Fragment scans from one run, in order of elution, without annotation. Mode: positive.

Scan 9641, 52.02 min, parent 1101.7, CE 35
m/z (Th) | norm. int.
:--- | :---
339.2 | 7
391.3 | 5
485.3 | 20
486.2 | 8
504.3 | 4
535.5 | 2
598.4 | 3
607.3 | 11
619.4 | 2
632.3 | 2
647.3 | 37
665.2 | 100
745.5 | 5
778.4 | 2
874.4 | 2
891.4 | 9
892.4 | 6
970.6 | 8
988.4 | 4
1043.4 | 15
1073.5 | 4
1083.6 | 43

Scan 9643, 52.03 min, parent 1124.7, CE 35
m/z (Th) | norm. int.
:--- | :---
863.5 | 3
864.6 | 2
898.6 | 3
994.6 | 7
995.7 | 6
1037.6 | 4
1038.6 | 5
1065.7 | 100
1066.6 | 95
1095.6 | 4
1096.7 | 4
1105.7 | 25
1106.6 | 26

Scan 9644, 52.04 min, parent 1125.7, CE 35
m/z (Th) | norm. int.
:--- | :---
864.6 | 2
995.1 | 3
995.7 | 6
996.7 | 4
1038.6 | 4
1039.7 | 3
1066.1 | 25
1066.7 | 100
1067.6 | 62
1096.6 | 4
1097.6 | 3
1106.7 | 27
1107.7 | 16

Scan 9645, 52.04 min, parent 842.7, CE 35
m/z (Th) | norm. int.
:--- | :---
662.6 | 14
680.5 | 100
824.6 | 5

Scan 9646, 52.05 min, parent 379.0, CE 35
m/z (Th) | norm. int.
:--- | :---
310.0 | 31
311.0 | 100

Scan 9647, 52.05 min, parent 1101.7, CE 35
m/z (Th) | norm. int.
:--- | :---
339.3 | 5
391.3 | 3
485.3 | 26
486.2 | 7
504.4 | 9
514.2 | 2
598.4 | 4
607.4 | 6
647.3 | 35
665.3 | 100
745.7 | 5
834.0 | 3
875.5 | 2
891.4 | 9
892.4 | 5
970.5 | 6
988.4 | 7
1043.4 | 23
1073.6 | 5
1083.6 | 38

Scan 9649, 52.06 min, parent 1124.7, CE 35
m/z (Th) | norm. int.
:--- | :---
863.5 | 3
864.6 | 2
994.6 | 6
995.6 | 7
1037.8 | 3
1038.8 | 3
1065.6 | 82
1066.6 | 100
1095.6 | 3
1096.6 | 3
1105.7 | 18
1106.6 | 29

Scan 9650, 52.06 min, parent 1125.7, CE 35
m/z (Th) | norm. int.
:--- | :---
864.6 | 2
995.7 | 7
996.6 | 3
1038.6 | 3
1066.6 | 100
1067.7 | 56
1096.6 | 3
1097.6 | 2
1106.6 | 23
1107.7 | 15

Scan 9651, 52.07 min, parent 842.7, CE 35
m/z (Th) | norm. int.
:--- | :---
451.6 | 2
599.3 | 6
644.5 | 3
662.6 | 17
680.4 | 100
789.4 | 3
824.3 | 4

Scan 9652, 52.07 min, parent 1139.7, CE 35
m/z (Th) | norm. int.
:--- | :---
1010.6 | 5
1053.5 | 4
1081.0 | 7
1081.6 | 100
1111.7 | 3
1121.7 | 41

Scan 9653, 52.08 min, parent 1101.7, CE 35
m/z (Th) | norm. int.
:--- | :---
339.1 | 3
357.2 | 3
391.3 | 6
485.3 | 23
486.4 | 6
504.3 | 5
536.3 | 2
598.2 | 3
607.3 | 10
632.4 | 3
647.3 | 30
665.3 | 100
745.4 | 4
859.4 | 3
873.6 | 2
891.4 | 6
892.3 | 6
970.5 | 7
988.4 | 4
1043.4 | 18
1073.6 | 3
1083.7 | 31

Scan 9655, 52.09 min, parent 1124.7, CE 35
m/z (Th) | norm. int.
:--- | :---
994.5 | 7
995.7 | 8
1037.7 | 4
1038.7 | 5
1065.6 | 88
1066.6 | 100
1095.6 | 3
1096.6 | 4
1105.7 | 20
1106.7 | 26

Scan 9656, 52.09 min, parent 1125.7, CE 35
m/z (Th) | norm. int.
:--- | :---
864.5 | 2
995.6 | 6
996.7 | 5
1038.7 | 3
1039.6 | 2
1066.6 | 100
1067.6 | 69
1096.6 | 3
1097.7 | 2
1106.6 | 24
1107.7 | 20

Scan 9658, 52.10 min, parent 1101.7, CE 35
m/z (Th) | norm. int.
:--- | :---
339.2 | 3
371.9 | 4
391.2 | 4
485.3 | 22
486.2 | 9
504.3 | 5
514.4 | 3
536.4 | 4
598.4 | 5
607.2 | 8
619.4 | 2
632.4 | 3
637.5 | 3
647.3 | 35
665.2 | 100
745.5 | 3
778.2 | 3
834.5 | 2
891.6 | 10
892.4 | 5
970.7 | 2
988.4 | 5
990.7 | 4
1043.4 | 17
1073.5 | 5
1083.7 | 42

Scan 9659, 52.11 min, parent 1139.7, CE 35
m/z (Th) | norm. int.
:--- | :---
1010.6 | 3
1053.7 | 3
1081.6 | 100
1111.6 | 3
1121.6 | 38

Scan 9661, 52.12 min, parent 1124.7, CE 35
m/z (Th) | norm. int.
:--- | :---
994.6 | 4
995.7 | 8
1037.7 | 3
1038.6 | 3
1065.7 | 44
1066.6 | 100
1096.7 | 5
1105.6 | 11
1106.6 | 27

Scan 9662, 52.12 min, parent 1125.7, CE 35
m/z (Th) | norm. int.
:--- | :---
995.7 | 7
996.7 | 5
1038.7 | 3
1039.7 | 3
1066.6 | 100
1067.6 | 70
1096.6 | 3
1097.7 | 3
1106.6 | 22
1107.7 | 18

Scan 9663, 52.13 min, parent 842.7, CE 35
m/z (Th) | norm. int.
:--- | :---
594.3 | 2
599.6 | 5
662.5 | 13
680.5 | 100
711.4 | 3
811.0 | 3
824.5 | 9

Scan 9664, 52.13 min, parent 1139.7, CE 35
m/z (Th) | norm. int.
:--- | :---
1010.6 | 4
1053.7 | 2
1081.5 | 100
1111.7 | 3
1121.6 | 40

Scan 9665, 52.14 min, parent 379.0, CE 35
m/z (Th) | norm. int.
:--- | :---
310.0 | 34
310.9 | 100

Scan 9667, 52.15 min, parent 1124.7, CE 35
m/z (Th) | norm. int.
:--- | :---
863.5 | 2
994.5 | 5
995.5 | 7
1037.6 | 2
1038.6 | 4
1065.7 | 64
1066.6 | 100
1096.6 | 4
1105.7 | 14
1106.6 | 25

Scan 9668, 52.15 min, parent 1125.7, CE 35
m/z (Th) | norm. int.
:--- | :---
995.7 | 7
996.6 | 5
1038.6 | 4
1039.6 | 4
1066.6 | 100
1067.6 | 87
1096.7 | 4
1097.7 | 4
1106.7 | 22
1107.7 | 21

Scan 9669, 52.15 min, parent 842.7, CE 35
m/z (Th) | norm. int.
:--- | :---
583.7 | 3
596.3 | 2
662.6 | 19
680.5 | 100
730.6 | 4
806.5 | 3
810.5 | 2
824.6 | 12

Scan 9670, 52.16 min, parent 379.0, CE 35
m/z (Th) | norm. int.
:--- | :---
310.0 | 42
311.0 | 100

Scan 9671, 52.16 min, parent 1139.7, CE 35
m/z (Th) | norm. int.
:--- | :---
1010.6 | 4
1053.6 | 3
1081.6 | 100
1111.8 | 3
1121.6 | 37

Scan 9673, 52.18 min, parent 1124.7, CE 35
m/z (Th) | norm. int.
:--- | :---
863.5 | 2
994.6 | 7
995.7 | 6
1037.7 | 3
1038.7 | 3
1065.7 | 100
1066.6 | 83
1095.7 | 3
1096.7 | 3
1105.7 | 23
1106.7 | 19

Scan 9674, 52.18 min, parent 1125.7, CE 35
m/z (Th) | norm. int.
:--- | :---
995.6 | 6
996.6 | 6
1038.6 | 3
1039.6 | 3
1066.6 | 79
1067.6 | 100
1096.7 | 3
1097.7 | 4
1106.7 | 17
1107.7 | 26

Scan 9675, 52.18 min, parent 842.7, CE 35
m/z (Th) | norm. int.
:--- | :---
599.5 | 5
662.5 | 11
679.9 | 12
680.6 | 100
751.4 | 2
768.3 | 2
798.1 | 3

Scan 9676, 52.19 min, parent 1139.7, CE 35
m/z (Th) | norm. int.
:--- | :---
1010.5 | 3
1053.7 | 3
1081.6 | 100
1111.7 | 2
1121.6 | 40

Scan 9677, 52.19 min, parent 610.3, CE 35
m/z (Th) | norm. int.
:--- | :---
174.1 | 2
195.0 | 16
224.2 | 3
236.3 | 8
348.2 | 2
365.2 | 12
366.3 | 5
368.2 | 11
369.3 | 2
397.3 | 100
398.3 | 26
413.3 | 3
434.2 | 2
436.0 | 17
437.2 | 3
448.2 | 100
449.2 | 25
549.4 | 4
577.3 | 23
578.3 | 8
592.3 | 3
